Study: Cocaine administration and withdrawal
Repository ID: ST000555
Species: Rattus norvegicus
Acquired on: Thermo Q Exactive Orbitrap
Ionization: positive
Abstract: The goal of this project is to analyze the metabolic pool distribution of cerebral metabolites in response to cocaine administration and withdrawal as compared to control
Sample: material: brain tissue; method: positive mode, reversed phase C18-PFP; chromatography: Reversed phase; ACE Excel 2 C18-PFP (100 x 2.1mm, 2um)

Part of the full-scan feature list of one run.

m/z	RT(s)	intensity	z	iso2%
999.6	175	6.1e4	-	-
691.6	175	6.1e4	-	-
749.7	175	6.1e4	-	-
656.6	175	5.6e4	-	-
690.6	175	5.3e4	-	-
871.9	175	5.2e4	-	-
683.8	175	4.9e4	-	-
875.6	175	4.6e4	-	-
849.9	175	4.5e4	-	-
890.6	175	4.5e4	-	-
984.8	175	4.2e4	-	-
925.5	175	4.1e4	-	-
897.1	175	4.0e4	-	-
835.3	175	4.0e4	-	-
915.1	175	4.0e4	-	-
981.4	175	4.0e4	-	-
967.3	175	3.8e4	-	-
857.6	175	3.7e4	-	-
688.2	175	3.7e4	-	-
842.7	175	3.7e4	-	-
703.7	175	1.1e5	-	-
613.5	175	8.5e4	-	-
195.1	175	8.2e4	-	-
142.2	175	7.6e4	-	-
879.2	175	7.4e4	1	-
752.5	175	6.8e4	-	-
690.0	175	6.5e4	-	-
909.6	175	6.5e4	-	-
652.7	175	5.8e4	-	-
184.2	175	5.0e4	-	-
529.4	175	4.7e4	-	-
949.3	175	4.3e4	-	-
738.6	175	4.3e4	-	-
672.8	175	4.3e4	-	-
657.6	175	4.2e4	-	-
744.8	175	4.2e4	-	-
756.5	175	3.7e4	1	-
673.9	175	3.6e4	-	-
697.5	175	3.5e4	-	-
710.0	175	3.2e4	-	-
668.5	175	3.2e4	-	-
699.2	175	3.1e4	-	-
571.0	175	3.0e4	-	-
951.0	175	2.9e4	-	-
705.3	176	9.3e4	-	-
883.2	176	8.6e4	1	-
210.0	176	6.2e4	-	-
480.8	176	5.5e4	-	-
663.5	176	5.4e4	-	-
712.5	176	4.8e4	-	-
746.3	176	4.8e4	-	-
733.1	176	4.6e4	-	-
588.1	176	4.5e4	-	-
227.2	176	4.3e4	-	-
930.7	176	4.3e4	-	-
780.2	176	4.2e4	-	-
500.3	176	4.0e4	-	-
922.7	176	3.9e4	-	-
714.2	176	3.9e4	-	-
941.3	176	3.8e4	1	-
643.9	176	3.4e4	-	-
92.5	176	3.0e4	-	-
721.8	176	2.9e4	-	-
846.1	176	9.6e4	-	-
712.7	176	6.5e4	-	-
784.0	176	5.6e4	-	-
891.2	176	4.4e4	-	-
745.6	176	4.0e4	-	-
843.9	176	3.5e4	-	-
622.1	176	3.5e4	-	-
437.5	176	3.4e4	-	-
651.6	177	1.1e5	-	-
708.3	177	9.6e4	-	-
893.4	177	6.7e4	-	-
915.3	177	6.3e4	-	-
845.5	177	6.2e4	-	-
686.2	177	6.0e4	-	-
620.6	177	5.4e4	-	-
753.0	177	5.2e4	-	-
707.4	177	4.9e4	-	-
886.2	177	4.9e4	-	-
730.5	177	4.9e4	-	-
587.0	177	4.8e4	-	-
896.7	177	4.8e4	-	-
233.2	177	4.7e4	-	-
602.6	177	4.6e4	-	-
762.2	177	4.5e4	-	-
746.9	177	4.4e4	-	-
669.8	177	4.4e4	-	-
415.3	177	4.0e4	-	-
710.7	177	4.0e4	-	-
933.1	177	3.8e4	-	-
830.7	177	3.6e4	-	-
943.0	177	3.4e4	-	-
729.3	177	3.2e4	-	-
852.8	177	3.0e4	-	-
953.5	177	2.9e4	-	-
930.4	177	2.9e4	-	-
833.6	177	2.9e4	-	-
723.5	177	1.0e5	-	-
